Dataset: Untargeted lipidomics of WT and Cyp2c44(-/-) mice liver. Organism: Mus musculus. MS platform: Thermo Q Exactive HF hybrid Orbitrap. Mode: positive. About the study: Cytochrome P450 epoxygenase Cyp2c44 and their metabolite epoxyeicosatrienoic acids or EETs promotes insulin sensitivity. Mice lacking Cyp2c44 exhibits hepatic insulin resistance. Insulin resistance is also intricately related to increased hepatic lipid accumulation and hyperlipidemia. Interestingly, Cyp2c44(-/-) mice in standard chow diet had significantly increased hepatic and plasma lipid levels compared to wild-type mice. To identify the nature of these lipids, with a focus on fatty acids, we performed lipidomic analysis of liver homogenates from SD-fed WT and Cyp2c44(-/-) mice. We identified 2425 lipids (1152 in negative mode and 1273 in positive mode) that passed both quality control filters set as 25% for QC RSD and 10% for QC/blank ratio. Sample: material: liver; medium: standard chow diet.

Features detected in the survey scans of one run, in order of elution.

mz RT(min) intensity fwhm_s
454.3892 6.67 8.5e6 4
546.3521 6.67 4.7e6 9
470.2456 6.67 4.0e6 5
480.4046 6.67 3.1e6 5
453.2204 6.67 2.9e6 5
850.5246 6.67 2.6e6 5
474.3132 6.67 2.5e6 4
398.3995 6.67 2.4e6 5
491.3377 6.67 2.2e6 5
892.5332 6.67 1.4e6 8
381.3730 6.67 1.4e6 4
508.4126 6.68 7.7e6 5
530.3939 6.68 3.5e6 5
435.4196 6.68 3.0e6 6
453.4305 6.68 2.3e6 5
335.2712 6.68 1.2e6 13
405.2977 6.70 2.4e6 4
876.5376 6.70 1.5e6 9
430.3314 6.71 3.4e6 4
842.4949 6.71 3.3e6 4
452.3135 6.71 3.1e6 4
528.4624 6.71 2.9e6 12
536.4074 6.71 2.8e6 5
533.4173 6.71 2.7e6 15
518.3209 6.71 1.6e6 6
558.3897 6.71 1.5e6 4
493.3131 6.71 1.2e6 9
802.5260 6.71 1.2e6 6
479.3341 6.73 2.7e6 4
474.3791 6.73 2.5e6 5
646.4094 6.73 2.5e6 4
700.4553 6.73 2.1e6 10
668.3912 6.73 1.5e6 4
860.5435 6.73 1.2e6 10
894.5478 6.73 1.1e6 8
734.4641 6.73 1.1e6 5
564.4023 6.73 1.1e6 7
628.1965 6.75 1.0e7 4
678.4718 6.75 3.4e6 6
568.4940 6.75 1.8e6 15
575.3914 6.75 1.3e6 4
500.3945 6.75 1.2e6 8
670.4242 6.76 4.8e6 4
555.3237 6.76 3.4e6 4
570.4372 6.76 2.7e6 10
714.4730 6.76 2.1e6 4
438.3346 6.76 1.8e6 4
468.4410 6.78 7.0e6 7
480.4409 6.78 2.3e6 5
554.4197 6.78 1.2e6 4
393.3730 6.79 9.9e6 6
581.3392 6.79 3.8e6 5
762.4938 6.81 4.8e6 5
413.3201 6.81 2.6e6 5
408.3950 6.81 2.6e6 12
370.3317 6.81 1.3e6 4
468.3450 6.83 8.0e6 5
486.4516 6.83 5.3e6 11
468.4045 6.83 4.5e6 5
426.3577 6.83 3.7e6 5
443.3562 6.83 3.6e6 8
494.4203 6.83 1.4e6 5
391.3209 6.83 1.4e6 4
822.5577 6.83 1.2e6 11
398.3993 6.84 9.5e6 5
818.5560 6.84 4.6e6 4
409.3314 6.84 3.8e6 5
424.4149 6.84 3.5e6 4
508.4837 6.84 2.7e6 6
538.4823 6.86 1.1e6 12
708.5187 6.88 3.5e6 4
417.3703 6.88 1.3e6 4
423.3835 6.89 2.6e6 6
810.4921 6.89 2.5e6 6
494.3972 6.89 1.8e6 5
730.4983 6.89 1.6e6 4
396.3473 6.89 1.6e6 5
828.5415 6.91 7.9e6 4
860.5433 6.91 5.6e6 4
591.3820 6.91 5.1e6 4
892.5338 6.91 4.4e6 4
546.3527 6.91 2.5e6 10
578.4193 6.91 1.9e6 4
569.3995 6.91 1.7e6 4
451.3032 6.91 1.6e6 4
463.3032 6.91 1.5e6 5
928.5551 6.91 1.3e6 14
547.4336 6.91 1.2e6 5
312.2899 6.91 1.0e6 4
350.3036 6.92 7.7e6 3
603.3815 6.92 4.0e6 3
508.4358 6.92 2.4e6 4
477.3188 6.92 1.2e6 5
776.5098 6.94 2.6e6 4
472.3633 6.94 2.4e6 5
328.3213 6.95 1.0e7 5
463.4145 6.95 3.2e6 8
262.1652 6.95 1.1e6 29
465.4300 6.96 5.6e6 5
529.3439 6.96 3.7e6 3
